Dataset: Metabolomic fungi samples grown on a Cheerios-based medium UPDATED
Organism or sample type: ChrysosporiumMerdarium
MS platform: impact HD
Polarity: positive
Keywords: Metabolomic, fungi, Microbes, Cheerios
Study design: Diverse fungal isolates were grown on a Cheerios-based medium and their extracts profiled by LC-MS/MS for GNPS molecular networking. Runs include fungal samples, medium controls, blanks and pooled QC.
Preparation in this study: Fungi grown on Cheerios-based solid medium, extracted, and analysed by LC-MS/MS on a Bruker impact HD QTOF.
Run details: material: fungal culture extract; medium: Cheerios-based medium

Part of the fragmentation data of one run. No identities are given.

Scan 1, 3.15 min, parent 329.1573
86.9391/11 132.0572/13 165.0661/100 166.0694/21 167.0716/18 183.0656/10 245.0023/12 257.0829/12 261.9910/30 278.9939/60 279.0508/13 279.9962/11 294.0753/27 312.0898/12

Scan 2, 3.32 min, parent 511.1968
365.1033/27 367.1191/28 383.1137/26 385.1284/25 421.1270/31 439.1408/70 440.1448/30 455.1729/31 473.1023/25 491.1125/100 492.1156/33 493.1098/54 493.1876/29 511.1967/47

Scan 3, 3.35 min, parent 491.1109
373.0443/7 401.0419/29 402.0421/10 403.0457/15 413.0418/15 419.0529/25 420.0578/7 421.0529/8 455.0875/28 457.0887/8 473.1012/27 474.1038/9 475.1006/12 491.1114/100

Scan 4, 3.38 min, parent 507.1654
365.0653/15 389.1018/19 401.0436/19 417.0981/44 418.1019/15 419.0549/20 435.1089/43 455.0904/21 473.1009/22 489.1559/28 491.1112/100 492.1156/19 493.1112/14 507.1655/49

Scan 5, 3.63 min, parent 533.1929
177.0552/100 178.0596/11 231.1025/5 249.1133/10 353.1028/32 354.1066/7 365.1159/8 407.1498/21 425.1606/31 426.1627/8 457.1880/6 461.1375/10 479.2096/9 497.2177/11

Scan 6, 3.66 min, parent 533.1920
177.0551/100 178.0590/13 249.1133/8 353.1033/36 354.1075/9 385.1275/12 407.1487/22 425.1602/30 457.1863/18 461.1336/8 479.2067/7 495.2017/8 497.2153/10 517.1277/14

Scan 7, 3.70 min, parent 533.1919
123.0426/7 123.0833/7 177.0557/100 178.0601/16 338.1143/6 353.1012/44 354.1079/6 365.1043/7 407.1513/16 425.1619/31 426.1616/8 463.1390/15 479.2052/6 497.2211/11

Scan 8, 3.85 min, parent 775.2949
557.1438/6 611.1904/12 612.1948/6 629.2017/48 630.2070/20 683.2484/18 684.2532/6 701.2591/100 702.2631/40 703.2491/13 704.2433/5 759.2540/5 773.2791/5 775.2969/8

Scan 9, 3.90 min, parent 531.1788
123.0430/32 177.0558/58 323.0933/25 351.0889/56 355.1195/26 387.1207/27 395.1523/24 405.1356/58 423.1441/100 424.1454/44 427.1743/36 461.1208/29 477.1878/25 495.2014/28

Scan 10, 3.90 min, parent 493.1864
349.0699/32 351.0875/47 403.0600/38 403.1214/40 405.0570/25 419.2320/72 421.1310/62 423.1429/77 457.1051/33 475.1162/100 476.1210/54 477.1140/35 479.2535/43 493.1839/30

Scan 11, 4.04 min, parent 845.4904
198.1284/59 227.1557/40 233.1658/31 261.1606/45 326.2231/78 332.1980/53 354.2184/100 355.2206/26 403.2357/35 492.2827/61 501.2868/72 502.2898/27 685.4079/27 845.4908/48

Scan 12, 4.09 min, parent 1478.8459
129.0554/12 147.0658/9 253.1958/21 271.2056/8 509.1880/6 579.3184/11 593.3687/6 721.4166/47 722.4137/24 739.2719/15 739.4321/100 740.4307/30 741.4331/17 743.3109/7

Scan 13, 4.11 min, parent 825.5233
198.1271/30 227.1557/25 227.1720/24 232.1303/18 323.2130/23 340.2390/100 341.2444/30 368.2366/87 369.2435/29 439.2726/19 458.2998/45 481.3170/62 482.3188/20 825.5217/40

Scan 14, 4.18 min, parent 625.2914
123.0423/5 181.0881/4 209.0798/4 267.1234/4 351.9590/3 393.9656/3 475.9955/4 540.0052/11 541.0027/3 558.0162/3 622.0306/100 623.0320/31 625.2872/23

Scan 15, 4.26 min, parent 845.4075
164.1077/100 192.1025/38 220.0973/29 235.1446/16 263.1392/33 392.1819/70 393.1852/15 423.1921/18 454.2339/28 583.2772/32 584.2813/11 654.3130/28 655.3166/10 845.4072/21

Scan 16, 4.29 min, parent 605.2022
97.0653/8 123.0422/13 210.0816/8 255.1221/10 489.1555/77 490.1581/16 515.1336/26 533.1458/31 533.2206/7 543.2051/11 561.2099/26 587.1912/21 588.2006/11 605.2045/100

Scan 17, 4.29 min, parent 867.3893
97.0677/6 181.0832/7 195.1042/6 197.0799/8 209.0728/9 223.0940/7 253.0991/6 253.1413/8 267.1210/13 283.1194/8 383.2059/7 425.1826/6 521.2726/6 867.3875/100

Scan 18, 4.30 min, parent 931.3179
123.0408/10 123.0813/8 151.0772/7 177.0582/7 195.1009/10 209.0784/9 237.1087/8 251.1259/9 255.1192/7 267.1218/10 859.2599/14 913.3091/9 929.3113/16 931.3165/100

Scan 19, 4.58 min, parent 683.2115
181.0842/9 195.0990/11 209.0782/16 439.0783/13 593.1466/54 594.1499/17 595.1628/11 609.1743/12 611.1545/13 647.1866/22 665.2027/100 666.2023/46 681.2253/13 683.2133/11

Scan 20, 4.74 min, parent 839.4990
123.0415/12 123.0858/13 137.0564/12 181.0866/13 193.0817/10 209.0795/12 237.1087/11 255.1223/10 267.1246/14 295.1503/11 311.1471/11 337.1692/13 373.1360/11 839.5047/100

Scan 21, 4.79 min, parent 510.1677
123.0413/7 193.0864/5 209.0835/5 251.1235/4 267.1211/7 309.1824/28 351.1931/23 422.1536/100 423.1549/30 424.1496/32 425.1471/14 425.2623/6 432.1812/5 468.1623/7

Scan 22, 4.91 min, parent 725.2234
579.1291/7 597.1375/14 598.1436/7 635.1533/6 651.1849/25 652.1914/12 653.1650/23 654.1729/7 669.1964/27 670.1984/8 671.1998/4 707.2142/14 708.2184/8 725.2224/100

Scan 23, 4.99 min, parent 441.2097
99.0449/100 100.0487/4 123.0427/7 132.0443/15 137.0562/3 137.0963/3 139.0752/3 149.1348/3 155.1093/3 181.0834/4 197.0798/6 269.1328/6 296.1103/3 369.1781/12

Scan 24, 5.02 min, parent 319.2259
91.0540/4 97.0654/4 109.1015/5 123.1172/8 137.0606/100 138.0633/11 163.0411/5 165.0563/49 166.0579/7 177.0538/5 181.0516/8 191.0720/5 243.1011/5 319.2212/4

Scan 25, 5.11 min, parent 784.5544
86.0968/21 123.0420/11 184.0739/32 255.1698/21 282.1821/12 340.2595/43 368.2548/100 369.2604/20 467.3230/78 468.3246/22 536.3469/30 554.3550/16 555.3581/10 649.4284/11

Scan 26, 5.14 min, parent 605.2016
191.0324/5 193.0513/8 263.0899/5 265.1076/12 313.1069/18 327.0877/20 328.0906/7 341.1027/100 342.1094/53 343.1181/61 344.1223/12 533.1467/12 534.1447/5 605.2011/56

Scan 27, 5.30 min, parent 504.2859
113.0573/6 123.0432/6 123.0790/3 169.0869/4 194.0902/5 211.1244/21 212.1280/4 237.1031/64 238.1061/25 239.1185/8 255.1136/28 256.1168/4 311.1759/100 312.1797/17

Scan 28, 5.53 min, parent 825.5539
123.0423/9 137.0592/9 147.1191/5 181.0861/7 195.1001/7 209.0796/6 221.1190/5 223.0930/4 237.1073/6 239.0933/7 295.1545/8 451.2301/6 737.4968/7 825.5547/100

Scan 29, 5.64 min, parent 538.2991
123.0423/11 138.0643/25 151.0737/57 152.0813/40 154.0609/13 165.0899/20 166.0972/14 180.1122/10 251.1253/9 266.1498/28 280.1658/34 295.1523/16 309.1682/100 310.1702/18

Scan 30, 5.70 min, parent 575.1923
123.0426/3 232.0396/4 288.1000/100 289.1024/13 557.1839/3 575.1916/26
